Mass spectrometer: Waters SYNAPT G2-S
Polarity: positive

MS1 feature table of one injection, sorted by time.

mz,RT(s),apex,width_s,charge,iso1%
147.044,233,4.7e2,8,-,-
178.050,234,1.4e3,9,-,-
184.056,234,9.9e2,15,-,-
144.208,234,4.7e2,9,-,-
299.054,235,1.5e3,9,1,23
432.101,235,1.2e3,8,-,-
323.193,235,1.2e3,6,-,-
146.060,235,9.7e2,15,-,-
118.065,235,9.4e2,26,-,-
294.057,235,5.8e2,10,-,-
144.380,235,5.6e2,6,-,-
256.085,235,5.3e2,8,-,-
157.076,236,1.5e3,11,-,-
203.081,236,1.3e3,11,1,21
130.065,236,1.2e3,10,-,-
263.102,236,1.0e3,11,1,29
221.092,236,9.3e2,14,-,-
240.107,236,6.8e2,11,-,-
158.060,236,6.1e2,10,-,-
227.093,236,5.4e2,13,-,-
225.011,236,4.1e2,9,-,-
503.115,237,1.6e3,8,1,30
242.070,237,1.1e3,14,-,-
144.369,237,6.8e2,22,-,-
325.152,237,6.1e2,7,-,-
197.116,237,5.2e2,8,-,-
144.392,237,4.9e2,10,-,-
228.091,237,4.4e2,12,-,-
225.008,237,4.2e2,10,-,-
156.102,237,4.2e2,19,-,-
144.345,237,4.0e2,13,-,-
275.196,237,4.0e2,15,-,-
144.373,238,5.2e2,20,-,-
226.092,239,1.9e3,13,-,-
382.149,239,1.1e3,12,1,25
214.090,239,4.5e2,6,-,-
309.178,240,1.9e3,11,-,-
144.377,240,5.3e2,12,-,-
144.340,240,5.2e2,24,-,-
144.412,240,4.5e2,6,-,-
198.076,240,3.7e2,10,-,-
140.069,241,1.7e3,12,-,-
283.163,241,1.6e3,8,-,-
156.042,241,1.3e3,10,1,12
167.087,241,9.4e2,13,-,-
332.133,241,7.7e2,12,1,26
144.396,241,5.9e2,22,-,-
133.064,241,4.4e2,35,-,-
200.077,242,9.8e2,7,-,-
267.136,242,8.9e2,11,1,22
238.094,242,7.0e2,12,-,-
277.076,242,5.1e2,7,-,-
259.096,242,4.9e2,16,-,-
186.075,242,4.8e2,23,-,-
215.048,242,4.6e2,12,-,-
216.054,242,4.2e2,13,-,-
299.130,242,3.9e2,9,-,-
144.364,244,7.5e2,12,-,-
134.060,244,7.3e2,11,-,-
220.082,244,5.3e2,6,-,-
199.076,244,4.7e2,12,-,-
120.091,244,4.1e2,14,-,-
102.055,245,1.3e3,20,-,-
452.153,245,7.7e2,14,1,29
254.150,245,6.1e2,11,-,-
162.022,245,5.7e2,13,-,-
144.405,245,5.0e2,11,-,-
239.099,245,4.5e2,12,-,-
227.069,245,4.4e2,9,-,-
256.048,245,4.4e2,17,-,-
144.293,245,4.2e2,10,-,-
135.030,245,3.9e2,8,-,-
158.130,245,3.9e2,9,-,-
137.059,246,7.3e2,12,-,-
210.112,246,5.7e2,13,-,-
144.425,246,5.7e2,9,-,-
144.360,246,4.9e2,19,-,-
132.065,247,8.4e2,9,-,-
128.070,247,7.0e2,14,-,-
144.400,247,6.7e2,12,-,-
207.138,247,5.4e2,12,-,-
527.046,247,4.7e2,8,-,-
144.321,247,4.7e2,15,-,-
144.334,247,4.4e2,8,-,-
416.263,247,4.0e2,7,-,-
242.011,247,3.9e2,6,-,-
189.125,248,7.4e2,13,-,-
209.116,248,6.1e2,16,-,-
136.076,248,6.0e2,14,-,-
136.039,248,5.9e2,15,-,-
144.382,248,5.7e2,10,-,-
149.059,248,4.8e2,10,-,-
398.018,248,4.7e2,10,-,-
178.086,248,4.6e2,17,-,-
144.356,248,4.2e2,18,-,-
192.032,248,4.2e2,15,-,-
189.018,248,3.9e2,5,-,-
165.054,249,1.4e3,13,-,-
241.085,249,1.1e3,12,1,29
273.006,249,8.1e2,7,-,-
136.062,249,7.5e2,5,-,-
307.031,249,7.0e2,9,-,-
172.097,249,6.8e2,15,-,-
417.116,249,6.7e2,11,-,-
380.133,249,6.2e2,12,-,-
156.102,249,5.8e2,15,-,-
175.109,249,5.7e2,13,-,-
144.415,249,5.2e2,22,-,-
181.062,249,5.2e2,13,-,-
199.107,249,5.0e2,8,-,-
285.100,249,4.5e2,8,-,-
242.100,249,4.3e2,12,-,-
209.153,249,4.3e2,17,-,-
158.081,249,4.3e2,9,-,-
144.243,249,4.2e2,5,-,-
142.086,249,4.1e2,8,-,-
194.066,249,4.0e2,10,-,-
183.043,249,4.0e2,10,-,-
209.092,249,4.0e2,7,-,-
112.075,250,1.8e3,8,-,-
184.096,250,1.6e3,12,-,-
179.117,250,1.4e3,4,-,-
231.135,250,1.0e3,7,-,-
378.084,250,9.5e2,10,-,-
125.070,250,8.5e2,9,-,-
107.049,250,7.8e2,13,-,-
130.086,250,7.7e2,8,-,-
149.096,250,7.7e2,11,-,-
203.122,250,6.8e2,15,-,-
203.081,250,6.6e2,7,-,-
202.052,250,6.1e2,11,-,-
195.137,250,5.4e2,11,-,-
133.101,250,5.1e2,13,-,-
213.122,250,4.8e2,10,-,-
157.098,250,4.8e2,7,-,-
195.076,250,4.8e2,10,-,-
166.097,250,4.5e2,7,-,-
211.107,250,4.3e2,5,-,-
280.135,250,4.2e2,8,-,-
542.130,250,4.1e2,5,-,-
168.066,250,4.0e2,21,-,-
236.093,250,3.7e2,9,-,-
433.111,251,1.1e3,5,-,-
447.091,251,1.1e3,10,1,30
181.133,251,9.3e2,8,-,-
243.133,251,7.5e2,8,-,-
156.032,251,6.9e2,9,-,-
133.031,251,6.8e2,9,-,-
269.148,251,6.6e2,10,-,-
151.086,251,6.0e2,5,-,-
188.091,251,5.7e2,13,-,-
240.159,251,5.3e2,7,-,-
165.067,251,5.1e2,12,-,-
163.039,251,4.8e2,9,-,-
414.003,251,4.4e2,11,-,-
387.035,251,4.3e2,6,-,-
209.128,252,1.4e3,8,-,-
206.102,252,1.4e3,9,1,15
558.124,252,1.0e3,7,-,-
129.055,252,9.7e2,11,-,-
179.005,252,8.3e2,4,-,-
254.101,252,8.1e2,7,-,-
243.112,252,7.9e2,7,-,-
124.076,252,7.5e2,9,-,-
196.080,252,7.4e2,9,-,-
217.118,252,7.4e2,9,-,-
138.022,252,7.3e2,9,-,-
123.044,252,7.2e2,10,-,-
310.128,252,7.0e2,8,-,-
289.139,252,6.7e2,10,-,-
132.066,252,6.2e2,6,-,-
501.186,252,6.0e2,11,-,-
255.133,252,5.9e2,5,-,-
350.123,252,5.9e2,7,-,-
283.139,252,5.8e2,8,-,-
259.165,252,5.6e2,6,-,-
130.050,252,4.9e2,14,-,-
261.144,252,4.8e2,9,-,-
192.102,252,4.6e2,6,-,-
525.100,252,4.6e2,8,-,-
129.102,252,3.9e2,5,-,-
174.092,252,3.9e2,7,-,-
287.159,252,3.7e2,10,-,-
240.109,253,1.8e3,16,1,25
228.097,253,9.4e2,11,-,-
610.182,253,8.5e2,15,-,-
331.062,253,7.9e2,11,-,-
154.050,253,7.3e2,8,-,-
477.101,253,7.2e2,10,-,-
153.138,253,6.7e2,8,-,-
152.071,253,6.5e2,11,-,-
215.117,253,6.5e2,6,-,-
144.065,253,6.1e2,24,-,-
781.104,253,5.9e2,4,-,-
301.070,253,5.5e2,7,-,-
366.117,253,5.4e2,10,-,-
187.123,253,5.2e2,11,-,-
224.112,253,4.6e2,11,-,-
281.049,253,4.5e2,12,-,-
208.059,253,4.4e2,10,-,-
531.074,253,4.3e2,5,-,-
153.066,253,4.2e2,7,-,-
612.180,253,4.1e2,14,-,-
406.060,253,4.0e2,5,-,-
181.096,253,3.9e2,12,-,-
131.086,253,3.9e2,12,-,-
195.065,253,3.9e2,11,-,-
689.084,254,1.0e3,5,-,-
626.578,254,7.8e2,5,-,-
754.092,254,6.3e2,5,-,-
121.040,254,5.5e2,10,-,-
287.054,254,5.1e2,12,-,-
281.047,254,4.9e2,7,-,-
755.085,254,4.6e2,6,-,-
285.157,254,4.2e2,8,-,-
417.104,254,3.8e2,7,-,-
222.097,255,4.1e2,16,-,-
241.070,256,7.1e2,12,-,-
435.127,256,5.4e2,8,-,-
238.092,256,4.7e2,15,-,-
223.060,256,4.3e2,9,-,-
523.046,256,4.2e2,10,-,-
196.083,257,8.0e2,15,-,-
122.060,257,6.2e2,14,-,-
398.031,257,6.0e2,11,-,-
285.074,257,3.9e2,7,-,-
389.121,257,3.8e2,8,-,-
303.070,258,1.6e3,23,-,-
611.183,258,6.3e2,13,-,-
227.138,258,6.0e2,5,-,-
140.059,258,5.0e2,6,-,-
175.123,260,1.0e3,4,-,-
183.113,260,8.2e2,4,-,-
487.503,260,5.3e2,12,-,-
145.133,261,1.3e3,3,-,-
100.075,261,1.3e3,5,-,-
268.298,261,6.4e2,24,-,-
458.471,262,1.4e3,25,-,-
209.128,262,1.3e3,4,-,-
128.107,262,8.8e2,6,-,-
274.118,263,1.7e3,4,-,-
120.102,263,1.1e3,4,-,-
305.303,263,8.4e2,22,1,20
102.092,263,6.3e2,7,-,-
108.044,263,4.1e2,3,-,-
255.065,265,1.9e3,6,1,18
431.095,265,1.3e3,7,1,25
218.139,265,1.2e3,4,1,10
486.502,265,1.0e3,24,-,-
220.144,265,9.6e2,3,-,-
362.369,265,6.9e2,25,-,-
159.113,265,6.2e2,6,-,-
550.626,265,6.0e2,19,-,-
168.149,266,1.0e3,5,-,-
268.301,266,6.7e2,24,1,29
612.187,266,3.9e2,6,-,-
149.021,267,8.6e2,7,-,-
363.009,267,4.8e2,7,-,-
758.219,268,9.9e2,14,-,-
148.096,268,9.0e2,9,-,-
284.330,268,7.1e2,23,-,-
346.222,269,1.8e3,4,1,14
341.025,269,1.0e3,5,-,-
334.337,269,8.0e2,24,-,-
228.171,269,6.1e2,3,-,-
128.042,269,5.6e2,18,-,-
459.473,269,5.2e2,24,-,-
279.093,269,5.2e2,9,-,-
832.233,269,5.0e2,6,-,-
211.143,269,4.0e2,6,-,-
684.200,270,1.1e3,14,-,-
124.112,270,8.7e2,5,-,-
240.268,270,8.7e2,26,-,-
515.536,270,6.1e2,26,-,-
124.087,270,4.4e2,8,-,-
305.185,270,4.3e2,6,-,-
759.221,271,7.2e2,15,1,74
833.241,271,5.6e2,11,-,-
111.055,271,4.6e2,12,-,-
254.150,271,3.9e2,4,-,-
239.139,272,1.2e3,9,-,-
260.148,272,8.0e2,10,-,-
459.477,272,6.0e2,16,-,-
157.061,272,5.3e2,14,-,-
206.117,272,4.2e2,10,-,-
226.144,275,1.0e3,17,-,-
832.244,275,5.2e2,8,-,-
236.025,275,4.4e2,8,-,-
212.103,276,1.6e3,14,1,19
514.532,276,1.5e3,24,-,-
174.112,276,1.4e3,13,-,-
166.086,276,1.2e3,16,-,-
116.047,276,1.1e3,11,-,-
133.076,276,1.1e3,17,-,-
220.045,276,9.7e2,7,-,-
136.039,276,5.8e2,14,-,-
125.025,276,5.6e2,10,-,-
166.097,276,5.6e2,8,-,-
124.087,276,5.6e2,7,-,-
834.238,276,4.9e2,15,1,40
120.044,276,4.3e2,6,-,-
182.079,276,4.3e2,6,-,-
232.049,276,4.1e2,7,-,-
467.163,276,4.0e2,4,-,-
204.122,277,1.5e3,6,1,15
332.133,277,1.0e3,23,-,-
143.030,277,1.0e3,13,-,-
141.066,277,9.8e2,15,-,-
133.032,277,8.7e2,7,-,-
134.096,277,5.6e2,9,-,-
262.164,277,5.2e2,7,-,-
241.154,277,5.1e2,10,-,-
189.018,277,3.9e2,9,-,-
259.118,278,7.2e2,6,-,-
101.008,278,4.9e2,10,-,-
134.018,278,4.8e2,7,-,-
182.057,279,1.7e3,4,-,-
288.014,279,1.6e3,3,-,-
444.162,279,1.1e3,6,1,26
198.052,279,1.0e3,8,-,-
483.136,279,7.0e2,7,1,24
781.152,279,6.8e2,5,-,-
212.068,279,5.5e2,10,-,-
364.902,279,5.4e2,4,-,-
225.124,279,4.2e2,9,-,-
392.905,280,1.8e3,4,-,-
378.924,280,7.8e2,6,-,-
294.929,280,5.9e2,6,-,-
179.982,280,5.1e2,10,-,-
216.977,280,4.8e2,6,-,-
483.128,280,4.6e2,8,-,-
521.091,280,3.8e2,6,-,-
376.928,281,1.8e3,9,-,-
617.876,281,1.3e3,8,-,-
323.946,281,1.3e3,7,-,-
421.922,281,1.2e3,6,1,21
497.861,281,9.1e2,11,-,-
316.919,281,8.5e2,8,-,-
766.733,281,8.5e2,9,-,-
619.873,281,8.0e2,7,-,-
602.776,281,7.4e2,7,-,-
670.858,281,7.2e2,7,-,-
372.828,281,5.8e2,10,-,-
126.037,281,5.0e2,6,-,-
308.848,281,4.9e2,8,-,-
808.803,281,4.4e2,6,-,-
519.897,281,4.3e2,7,-,-
514.870,281,4.0e2,10,-,-
588.858,281,3.8e2,9,-,-
764.733,282,1.0e3,15,-,-
666.756,282,8.9e2,11,1,24
512.872,282,8.6e2,17,-,-
296.029,282,8.0e2,5,-,-
768.836,282,7.2e2,6,1,49
672.861,282,4.9e2,7,-,-
504.800,282,4.7e2,8,-,-
784.811,282,4.4e2,15,-,-
573.883,282,3.8e2,5,-,-
610.849,283,1.1e3,11,-,-
482.117,283,9.0e2,8,-,-
574.880,283,5.3e2,8,-,-
800.725,283,5.1e2,13,-,-
612.805,283,4.8e2,9,-,-
568.782,284,6.5e2,16,-,-
669.865,284,5.6e2,8,-,-
695.817,284,4.5e2,8,-,-
729.798,287,5.2e2,12,-,-
798.725,287,4.1e2,16,-,-
791.790,287,3.8e2,15,-,-
730.794,288,6.4e2,10,-,-
806.800,289,4.5e2,16,-,-
346.879,290,7.3e2,10,-,-
238.913,291,1.7e3,12,-,-
595.837,294,1.3e3,16,-,-
572.880,294,7.8e2,16,1,53
789.791,294,7.8e2,17,-,-
768.835,294,7.4e2,6,-,-
695.812,294,7.2e2,4,-,-
474.903,294,6.2e2,4,-,-
694.818,294,5.9e2,12,-,-
307.044,294,5.4e2,4,-,-
612.846,294,5.0e2,6,-,-
486.837,294,4.1e2,11,-,-
686.839,294,4.1e2,7,-,-
472.801,294,4.0e2,15,-,-
179.982,295,9.4e2,11,-,-
301.908,295,8.6e2,6,-,-
399.884,295,7.6e2,5,-,-
178.873,295,7.3e2,7,-,-
756.808,295,5.6e2,5,-,-
758.808,295,5.3e2,6,-,-
264.998,296,1.9e3,12,1,13
294.929,296,1.0e3,7,-,-
293.030,296,5.9e2,11,-,-
218.944,296,4.8e2,6,-,-
193.998,296,4.6e2,6,-,-
560.856,296,4.6e2,8,-,-
279.111,298,6.1e2,9,-,-
465.091,298,4.7e2,8,-,-
267.110,299,1.8e3,9,-,-
